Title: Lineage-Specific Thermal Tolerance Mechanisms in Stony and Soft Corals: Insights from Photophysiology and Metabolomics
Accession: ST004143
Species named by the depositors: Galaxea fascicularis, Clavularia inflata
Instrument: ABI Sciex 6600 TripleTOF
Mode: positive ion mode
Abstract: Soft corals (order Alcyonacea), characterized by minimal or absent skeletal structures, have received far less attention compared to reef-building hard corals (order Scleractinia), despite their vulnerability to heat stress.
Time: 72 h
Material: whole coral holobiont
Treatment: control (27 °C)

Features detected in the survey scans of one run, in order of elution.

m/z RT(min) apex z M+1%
148.097 6.39 2.9e6 - -
149.082 6.39 2.4e6 - -
163.098 6.39 2.1e6 - -
188.093 6.39 1.4e6 - -
229.119 6.39 1.4e6 - -
289.139 6.39 1.2e6 - -
282.118 6.40 4.0e6 - -
190.108 6.40 3.5e6 - -
540.219 6.40 1.8e6 1 34
554.235 6.40 1.3e6 - -
208.064 6.40 1.3e6 - -
198.053 6.40 1.2e6 - -
415.171 6.40 1.1e6 - -
223.108 6.40 1.1e6 - -
262.128 6.41 4.7e6 - -
192.112 6.41 4.1e6 - -
192.132 6.41 3.4e6 - -
111.055 6.41 3.2e6 - -
187.071 6.41 2.5e6 - -
248.095 6.41 2.4e6 - -
173.082 6.41 1.9e6 - -
192.108 6.41 1.4e6 - -
189.123 6.41 1.4e6 - -
260.027 6.41 1.3e6 - -
137.082 6.41 1.2e6 - -
276.144 6.43 1.3e7 1 13
126.077 6.43 9.5e6 - -
83.060 6.43 8.7e6 - -
124.087 6.43 3.5e6 - -
132.077 6.43 1.9e6 - -
158.071 6.43 1.2e6 - -
118.086 6.46 7.9e6 1 6
131.129 6.46 1.2e6 - -
182.079 6.47 4.7e6 1 8
205.120 6.47 1.8e6 - -
184.058 6.48 5.1e6 - -
203.052 6.48 3.5e6 - -
160.088 6.48 2.3e6 - -
127.073 6.48 1.6e6 - -
96.056 6.50 5.2e6 - -
112.062 6.53 4.9e6 - -
201.087 6.53 4.8e6 1 12
160.090 6.53 1.4e6 - -
411.010 6.53 1.4e6 - -
219.109 6.53 1.3e6 - -
371.204 6.54 1.1e6 - -
122.071 6.55 6.3e6 1 8
270.156 6.55 3.1e6 - -
311.116 6.57 2.0e6 - -
114.091 6.58 4.3e6 - -
241.119 6.58 1.3e6 - -
161.100 6.59 1.4e7 - -
261.144 6.59 1.0e7 1 11
322.150 6.59 6.4e6 1 18
124.024 6.59 3.8e6 - -
175.098 6.59 1.8e6 - -
160.106 6.59 1.3e6 - -
91.050 6.60 1.8e6 - -
127.073 6.60 1.7e6 - -
126.078 6.61 9.2e6 - -
100.051 6.61 6.0e6 - -
273.145 6.61 2.3e6 - -
250.128 6.61 1.7e6 - -
268.139 6.62 2.7e6 - -
218.139 6.64 2.9e6 - -
158.092 6.65 5.1e6 1 7
247.129 6.67 1.4e6 - -
112.062 6.69 4.8e6 - -
123.055 6.69 1.6e6 - -
483.061 6.70 2.7e6 1 22
306.932 6.76 1.1e6 - -
164.921 6.77 2.7e6 - -
126.078 6.78 9.2e6 - -
82.065 6.78 3.1e6 - -
128.071 6.78 2.1e6 - -
347.145 6.78 1.6e6 - -
142.939 6.79 4.4e6 - -
382.837 6.79 2.5e6 - -
480.792 6.79 1.9e6 - -
404.820 6.79 1.7e6 - -
376.820 6.79 1.5e6 - -
401.869 6.79 1.4e6 - -
475.837 6.79 1.3e6 - -
297.897 6.79 1.2e6 - -
202.997 6.80 3.3e6 - -
218.975 6.80 1.7e6 - -
426.802 6.80 1.3e6 - -
281.920 6.80 1.3e6 - -
276.964 6.80 1.2e6 - -
148.060 6.81 1.2e6 - -
284.870 6.82 9.5e6 - -
546.753 6.82 2.5e6 - -
176.093 6.82 2.1e6 - -
540.734 6.82 1.1e6 - -
112.062 6.83 5.2e6 - -
303.902 6.83 4.7e6 1 12
524.771 6.83 2.7e6 - -
679.282 6.83 2.4e6 - -
502.788 6.83 2.0e6 - -
764.661 6.83 2.0e6 - -
319.880 6.83 1.8e6 - -
786.646 6.83 1.7e6 - -
162.103 6.83 1.6e6 - -
344.929 6.83 1.3e6 - -
259.937 6.83 1.3e6 - -
321.913 6.83 1.3e6 - -
497.832 6.83 1.2e6 - -
543.802 6.83 1.1e6 - -
565.783 6.83 1.1e6 - -
209.048 6.84 1.3e7 1 8
236.113 6.84 5.3e6 - -
262.075 6.86 1.1e6 - -
325.884 6.87 2.3e6 - -
306.852 6.88 3.0e6 - -
491.224 6.89 3.4e6 1 26
295.129 6.91 6.9e6 1 16
264.090 6.92 4.2e6 - -
112.062 6.98 5.0e6 - -
148.087 6.98 1.8e6 - -
128.954 7.00 1.5e6 - -
439.142 7.03 9.8e6 1 16
329.007 7.03 2.1e6 - -
665.267 7.07 2.9e6 - -
126.078 7.09 9.2e6 - -
182.079 7.09 6.4e6 1 6
262.982 7.09 1.6e6 - -
344.984 7.11 1.1e6 - -
126.078 7.12 8.9e6 - -
192.134 7.21 1.4e6 - -
126.078 7.26 9.1e6 - -
247.004 7.27 2.7e6 - -
414.197 7.30 3.1e6 1 15
112.062 7.33 5.2e6 - -
146.081 7.37 1.5e7 - -
151.035 7.39 1.6e6 - -
112.062 7.42 4.8e6 - -
126.078 7.48 9.1e6 - -
112.062 7.49 4.9e6 - -
404.993 7.50 1.3e6 - -
247.096 7.54 1.9e6 2 20
126.078 7.65 9.1e6 - -
112.062 7.70 5.2e6 - -
126.078 7.81 9.0e6 - -
126.078 7.88 8.9e6 - -
112.062 7.95 4.5e6 - -
146.081 7.98 1.1e7 - -
165.051 8.02 1.3e7 1 11
112.062 8.02 4.7e6 - -
140.002 8.04 8.2e6 - -
181.028 8.05 3.4e6 - -
322.990 8.11 1.6e6 - -
159.067 8.14 1.6e6 - -
185.082 8.15 1.7e6 - -
200.093 8.15 1.6e6 - -
123.067 8.15 1.5e6 - -
199.098 8.15 1.3e6 - -
194.118 8.15 1.2e6 - -
186.077 8.16 1.7e6 - -
174.077 8.16 1.7e6 - -
187.098 8.16 1.3e6 - -
146.081 8.17 1.3e7 - -
126.077 8.17 1.0e7 - -
118.086 8.17 7.5e6 - -
112.062 8.17 5.8e6 - -
177.077 8.17 1.5e6 - -
161.082 8.19 2.2e6 - -
98.975 8.19 1.9e6 - -
126.077 8.31 9.4e6 - -
167.048 8.31 2.0e6 - -
112.062 8.32 5.5e6 - -
442.747 8.35 1.9e6 2 53
142.035 8.44 6.3e6 - -
112.062 8.53 3.9e6 - -
203.150 8.55 2.8e6 - -
126.078 8.56 8.1e6 - -
112.062 8.62 4.0e6 - -
371.265 8.64 2.8e6 1 21
221.655 8.66 1.4e6 2 23
126.077 8.72 8.5e6 - -
112.062 8.72 4.3e6 - -
189.160 8.73 1.3e7 1 10
124.024 8.75 6.1e6 - -
146.081 8.78 7.7e6 - -
170.092 8.83 2.3e6 - -
101.035 8.83 1.5e6 - -
321.913 8.86 2.4e6 1 17
112.062 8.91 3.9e6 - -
126.077 8.97 8.6e6 - -
112.062 8.98 4.2e6 - -
112.062 9.02 4.2e6 - -
126.077 9.15 8.8e6 - -
112.062 9.15 4.3e6 1 4
112.062 9.20 4.2e6 - -
144.982 9.20 2.0e6 - -
126.077 9.23 8.8e6 - -
112.062 9.24 4.3e6 - -
277.110 9.36 7.1e6 1 14
179.074 9.36 6.5e6 1 12
99.044 9.36 4.8e6 1 5
117.055 9.36 2.5e6 - -
